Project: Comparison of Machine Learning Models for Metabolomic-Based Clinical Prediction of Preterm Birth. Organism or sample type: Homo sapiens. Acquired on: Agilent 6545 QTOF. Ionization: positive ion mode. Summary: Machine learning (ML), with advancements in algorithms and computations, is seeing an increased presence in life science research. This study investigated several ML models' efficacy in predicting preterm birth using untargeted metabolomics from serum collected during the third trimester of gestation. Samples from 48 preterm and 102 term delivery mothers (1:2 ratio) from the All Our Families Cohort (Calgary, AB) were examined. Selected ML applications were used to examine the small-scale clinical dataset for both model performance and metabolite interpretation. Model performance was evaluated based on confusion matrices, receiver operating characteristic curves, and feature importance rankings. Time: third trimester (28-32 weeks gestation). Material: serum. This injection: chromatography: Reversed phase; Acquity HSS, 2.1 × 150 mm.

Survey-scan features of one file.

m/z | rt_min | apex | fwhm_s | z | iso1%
99.968 | 14.76 | 6.0e3 | 15 | - | -
100.956 | 14.76 | 4.9e3 | 13 | - | -
184.985 | 14.76 | 3.3e4 | 13 | - | -
69.994 | 14.76 | 1.0e4 | 8 | - | -
186.980 | 14.76 | 9.9e3 | 14 | 1 | 9
145.954 | 14.76 | 4.9e3 | 16 | - | -
140.995 | 14.76 | 4.2e3 | 15 | - | -
90.507 | 14.77 | 2.3e4 | 9 | - | -
143.959 | 14.77 | 1.4e4 | 13 | - | -
139.988 | 14.77 | 4.6e3 | 13 | - | -
203.970 | 14.77 | 4.6e3 | 12 | - | -
121.051 | 14.82 | 2.1e4 | 48 | - | -
281.247 | 14.85 | 5.3e3 | 5 | 1 | 17
619.489 | 14.94 | 4.1e3 | 12 | 1 | 30
653.427 | 14.95 | 4.4e3 | 13 | 1 | 34
121.051 | 16.01 | 2.6e4 | 17 | - | -
923.012 | 16.14 | 3.5e4 | 11 | - | -
922.010 | 16.33 | 1.9e5 | 6 | - | -
923.012 | 17.39 | 3.4e4 | 11 | - | -
121.051 | 18.72 | 2.7e4 | 35 | - | -
